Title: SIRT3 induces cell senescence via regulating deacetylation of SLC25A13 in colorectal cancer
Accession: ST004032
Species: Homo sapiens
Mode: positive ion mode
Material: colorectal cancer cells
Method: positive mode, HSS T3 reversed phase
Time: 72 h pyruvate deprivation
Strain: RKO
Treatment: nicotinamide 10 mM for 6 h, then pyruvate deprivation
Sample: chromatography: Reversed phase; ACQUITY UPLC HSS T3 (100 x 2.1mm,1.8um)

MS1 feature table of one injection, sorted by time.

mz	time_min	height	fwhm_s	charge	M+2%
414.3304	10.44	4.0e6	5	1	-
481.3096	10.44	2.1e6	75	-	-
418.3867	10.44	1.5e6	5	1	-
529.1802	10.44	3.9e5	14	-	-
353.2283	10.44	3.7e5	7	-	-
334.2935	10.44	3.7e5	5	-	-
267.1242	10.44	3.5e5	27	-	-
179.1058	10.44	3.4e5	13	-	-
127.0386	10.46	2.6e6	97	-	-
256.2621	10.46	2.1e6	6	-	-
180.1010	10.46	1.4e6	5	-	-
125.0957	10.46	1.3e6	6	-	-
232.2048	10.46	6.6e5	5	-	-
779.6952	10.46	3.6e5	8	-	-
462.3402	10.47	1.2e6	5	-	-
110.5216	10.47	1.1e6	13	-	-
316.2831	10.47	5.9e5	4	-	-
141.0903	10.49	5.6e5	9	-	-
328.1399	10.49	4.5e5	4	-	-
260.2359	10.50	2.7e6	5	1	-
453.1858	10.50	1.5e6	5	-	-
346.3297	10.50	1.2e6	4	-	-
476.2621	10.50	8.6e5	6	-	-
469.1598	10.50	6.2e5	5	-	-
332.2048	10.50	5.3e5	5	-	-
302.3037	10.50	4.0e5	9	-	-
133.1007	10.52	3.9e5	14	-	-
304.2829	10.54	3.7e6	5	1	-
276.2671	10.54	9.6e5	7	-	-
151.1110	10.54	4.9e5	20	-	-
112.0392	10.54	4.5e5	103	-	-
80.0498	10.55	4.7e6	23	-	-
467.1654	10.55	9.6e5	5	-	-
98.0136	10.55	6.6e5	31	-	-
687.2112	10.55	6.4e5	10	1	-
353.1145	10.55	5.5e5	13	-	-
169.0600	10.55	4.3e5	6	-	-
230.2103	10.55	3.7e5	4	-	-
228.2674	10.55	3.7e5	5	-	-
445.1833	10.57	4.6e6	5	1	-
280.2619	10.57	4.2e6	6	1	-
114.0660	10.57	2.9e6	128	-	-
528.1770	10.57	1.3e6	16	-	-
462.2098	10.57	1.2e6	6	1	-
144.1377	10.57	5.6e5	6	-	-
169.1215	10.57	3.8e5	16	-	-
381.1456	10.58	5.1e5	5	-	-
728.4694	10.58	5.0e5	4	-	-
130.5212	10.58	4.6e5	18	-	-
317.1778	10.58	3.9e5	4	-	-
431.2042	10.60	4.7e6	6	1	-
448.2305	10.60	2.1e6	13	1	-
378.3094	10.60	1.9e6	5	1	-
194.1167	10.60	5.6e5	10	-	-
926.5334	10.60	4.6e5	10	-	-
215.1871	10.60	4.2e5	4	-	-
454.1895	10.60	3.6e5	11	-	-
90.5070	10.62	1.2e6	26	-	-
115.9638	10.62	8.2e5	98	-	-
112.5194	10.62	5.4e5	14	-	-
204.0858	10.62	3.6e5	27	-	-
203.1267	10.62	3.5e5	4	-	-
286.2725	10.63	1.6e6	8	1	-
214.1791	10.63	1.3e6	8	-	-
268.2621	10.65	6.4e5	9	-	-
183.9877	10.65	6.0e5	6	-	-
167.9928	10.66	6.1e5	5	-	-
462.2098	10.68	2.0e6	5	1	-
779.6059	10.68	5.3e5	7	-	-
75.5753	10.69	8.1e5	5	-	-
251.1651	10.69	6.7e5	5	-	-
284.2930	10.69	6.3e5	5	-	-
413.1937	10.69	4.3e5	16	-	-
372.3453	10.69	4.0e5	3	-	-
797.6334	10.71	1.4e6	6	1	-
94.0452	10.71	8.0e5	27	-	-
427.3759	10.71	5.5e5	118	-	-
391.2822	10.71	5.1e5	242	-	-
501.3232	10.71	4.6e5	7	-	-
343.2936	10.73	4.9e6	5	1	-
466.3274	10.73	2.3e6	59	-	-
330.2043	10.73	2.2e6	10	2	-
369.3458	10.73	1.3e6	5	-	-
300.1790	10.73	1.1e6	5	-	-
110.5215	10.73	1.0e6	8	-	-
240.2310	10.73	7.8e5	5	-	-
362.3247	10.73	6.7e5	4	-	-
659.4011	10.73	6.5e5	9	-	-
233.1096	10.73	3.4e5	5	-	-
524.2959	10.74	1.3e6	40	-	-
496.3755	10.74	1.3e6	15	-	-
496.3678	10.74	9.9e5	7	-	-
295.2590	10.74	8.0e5	5	-	-
443.1677	10.74	6.6e5	6	-	-
213.1475	10.74	4.9e5	7	-	-
255.2305	10.74	4.2e5	82	-	-
368.2177	10.74	3.6e5	5	-	-
124.0830	10.74	3.5e5	23	-	-
240.1945	10.76	9.4e5	5	-	-
195.1370	10.76	8.7e5	7	-	-
